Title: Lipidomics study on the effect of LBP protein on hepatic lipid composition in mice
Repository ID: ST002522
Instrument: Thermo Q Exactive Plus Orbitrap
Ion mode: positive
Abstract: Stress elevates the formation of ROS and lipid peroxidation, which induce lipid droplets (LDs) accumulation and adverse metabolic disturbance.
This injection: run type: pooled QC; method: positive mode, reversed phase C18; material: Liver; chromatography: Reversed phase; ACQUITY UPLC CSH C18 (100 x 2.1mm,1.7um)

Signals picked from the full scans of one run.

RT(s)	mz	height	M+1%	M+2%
1166	1527.4384	1.9e6	126	74
1168	1593.4894	1.1e6	110	60
1168	317.1461	4.3e5	-	-
1169	1501.4228	3.6e6	121	67
1169	922.8831	3.1e6	60	21
1169	937.9025	2.7e6	32	-
1169	894.8529	2.3e6	60	-
1169	920.8681	1.6e6	-	-
1169	950.9136	1.4e6	61	20
1169	949.9027	1.2e6	-	-
1169	965.9335	1.2e6	31	-
1179	1595.5017	9.4e5	119	84
1180	1569.4860	1.5e6	128	73
1192	228.1061	1.7e6	-	-
1197	886.7939	1.5e6	-	-
1198	831.7362	6.1e5	-	-
1204	896.8571	4.5e5	-	-
1206	885.7898	2.4e6	-	-
1216	857.7599	5.2e6	54	18
1216	911.8070	6.1e5	-	-
1217	893.8381	5.6e5	-	-
1219	829.7292	3.5e6	57	-
1219	883.7750	3.3e6	62	-
1219	855.7446	2.8e6	53	-
1219	277.9114	5.1e5	-	-
1222	900.7532	4.5e5	-	-
1224	873.7339	9.9e5	55	23
1224	845.7041	7.4e5	51	22
1224	901.7631	4.2e5	65	-
1225	760.5884	7.8e5	-	-
1226	365.1070	1.1e6	16	-
1226	786.6043	4.8e5	-	-
1228	345.8990	5.4e5	-	-
1228	295.9578	4.8e5	-	-
1235	879.7441	1.2e7	59	-
1235	846.7591	1.2e7	61	-
1235	922.7883	9.7e6	62	-
1235	924.8023	8.3e6	58	-
1235	896.7736	7.4e6	56	-
1235	930.8501	7.1e6	67	-
1235	926.8179	6.7e6	64	-
1235	760.5881	5.7e6	47	-
1235	928.8338	5.6e6	61	-
1235	824.7738	5.3e6	50	14
1235	932.8648	5.1e6	53	-
1235	758.5730	5.0e6	47	-
1235	870.7598	5.0e6	59	-
1235	907.7746	4.9e6	63	-
1235	920.7737	4.4e6	-	-
1235	877.7363	4.3e6	63	-
1235	786.6040	4.1e6	46	-
1235	905.7597	4.0e6	58	-
1235	782.5728	4.0e6	52	-
1235	853.7300	3.8e6	59	-
1235	960.8982	3.8e6	60	27
1235	946.8825	3.7e6	64	30
1235	806.5736	3.5e6	51	-
1235	855.7440	3.4e6	53	-
1235	810.6042	3.3e6	53	-
1235	226.9526	2.9e6	-	-
1235	958.8836	2.9e6	69	-
1235	903.7473	2.8e6	72	-
1235	577.5216	2.7e6	40	-
1235	944.8687	2.6e6	63	-
1235	822.7577	2.5e6	57	-
1235	844.7436	2.2e6	57	-
1235	820.7429	2.1e6	59	-
1235	851.7184	2.1e6	52	-
1235	950.8187	2.1e6	-	-
1235	784.5874	1.9e6	-	-
1235	927.7435	1.9e6	63	-
1235	929.7581	1.5e6	58	-
1235	862.7914	1.4e6	57	-
1235	603.5375	1.4e6	42	-
1235	901.7310	1.4e6	74	-
1235	931.7745	1.2e6	-	-
1235	834.6048	1.2e6	-	-
1235	768.5575	1.2e6	-	-
1235	890.7828	1.1e6	-	-
1235	575.5055	1.0e6	-	-
1235	888.8052	9.8e5	-	-
1235	917.8383	9.2e5	-	-
1235	601.5225	8.7e5	-	-
1235	860.7756	8.4e5	-	-
1235	935.8050	7.9e5	-	-
1235	943.7176	7.7e5	-	-
1235	933.7898	7.6e5	-	-
1235	919.8559	7.5e5	-	-
1235	663.4569	7.3e5	-	-
1235	636.5597	6.2e5	-	-
1235	974.9144	5.9e5	-	-
1235	599.5066	5.0e5	-	-
1235	949.7517	4.4e5	-	-
1237	430.9157	1.5e6	-	-
1237	702.8671	4.2e5	-	-
1238	362.9278	1.0e6	-	-
1238	498.9036	8.8e5	-	-
1238	566.8912	6.3e5	-	-
1241	881.7595	1.3e7	54	-
1241	898.7888	1.0e7	61	-
1241	846.7590	8.7e6	58	-
1241	922.7888	6.8e6	60	-
1241	760.5884	6.1e6	43	-
1241	924.8031	5.5e6	60	-
1241	758.5734	5.2e6	46	-
1241	896.7740	5.2e6	56	-
1241	930.8506	5.0e6	66	-
1241	926.8181	4.6e6	63	-
1241	782.5732	4.3e6	52	-
1241	786.6043	4.1e6	49	-
1241	870.7597	3.9e6	57	-
1241	928.8345	3.8e6	66	-
1241	907.7751	3.7e6	62	-
1241	806.5737	3.7e6	52	-
1241	877.7355	3.4e6	-	-
1241	810.6046	3.3e6	48	-
1241	824.7739	3.2e6	58	15
1241	932.8652	3.2e6	56	-
1241	920.7739	2.9e6	-	-
1241	946.8827	2.3e6	69	-
1241	784.5875	2.1e6	41	-
1241	960.8987	2.0e6	65	-
1241	577.5216	1.8e6	43	-
1241	958.8839	1.8e6	63	-
1241	822.7583	1.8e6	55	-
1241	906.7644	1.8e6	-	-
1241	844.7439	1.7e6	59	-
1241	851.7180	1.5e6	54	-
1241	950.8193	1.5e6	60	-
1241	856.7488	1.4e6	-	-
1241	944.8694	1.4e6	-	-
1241	894.7593	1.4e6	-	-
1241	768.5575	1.4e6	-	-
1241	820.7424	1.4e6	65	-
1241	927.7438	1.3e6	-	-
1241	948.8050	1.3e6	-	-
1241	890.7823	1.2e6	66	-
1241	884.7747	1.2e6	-	-
1241	834.6052	1.1e6	-	-
1241	952.8344	1.1e6	-	-
1241	929.7582	1.1e6	-	-
1241	862.7917	1.0e6	60	-
1241	219.1976	8.9e5	-	-
1241	603.5379	8.3e5	-	-
1241	575.5058	8.1e5	-	-
1241	860.7755	7.5e5	-	-
1241	954.8490	7.3e5	-	-
1241	868.7455	6.6e5	-	-
1241	752.6434	6.1e5	-	-
1241	867.6879	6.0e5	-	-
1241	933.7900	5.9e5	-	-
1241	917.7024	5.7e5	50	-
1241	601.5224	5.6e5	-	-
1241	663.4577	5.4e5	-	-
1241	886.7935	5.3e5	-	-
1241	634.8799	4.7e5	-	-
1241	599.5070	4.6e5	-	-
1242	897.7339	5.2e6	57	23
1242	895.7188	4.1e6	56	-
1242	893.7028	1.5e6	55	-
1242	923.7478	1.3e6	58	-
1242	869.7041	1.2e6	56	-
1242	921.7333	1.1e6	60	-
1242	919.7174	9.9e5	49	-
1242	871.7178	7.8e5	-	-
1242	945.7306	4.4e5	-	-
1243	304.8958	5.6e5	-	-
1246	424.8987	5.7e5	-	-
1257	758.5735	7.0e6	-	-
1257	768.5577	9.5e5	-	-
1257	835.6084	6.6e5	-	-
1257	907.8510	4.8e5	-	-
1259	806.5736	8.3e6	53	27
1259	760.5885	7.3e6	43	-
1259	782.5733	6.6e6	52	-
1259	810.6048	3.7e6	-	-
1259	784.5875	2.8e6	45	-
1259	756.5577	1.5e6	-	-
1259	788.6160	1.3e6	37	-
1259	931.8555	1.2e6	77	-
1259	927.8231	1.1e6	-	-
1259	780.5572	1.0e6	58	-
1259	929.8389	1.0e6	-	-
1259	734.5729	9.1e5	38	-
1259	925.8087	9.1e5	-	-
1259	832.5889	8.9e5	58	-
1259	897.7789	6.9e5	-	-
1259	920.7742	6.4e5	-	-
1259	764.5266	6.1e5	-	-
1259	732.5572	6.0e5	-	-
1259	787.6702	5.6e5	-	-
1259	950.8204	5.4e5	68	-
1259	804.5565	5.2e5	-	-
1265	786.6044	1.1e7	48	28
1265	810.6046	9.2e6	51	-
1265	756.5587	6.7e6	45	-
1265	780.5580	4.9e6	51	-
1265	834.6045	3.7e6	45	22
1265	832.5892	3.2e6	49	-
1265	804.5582	2.6e6	48	-
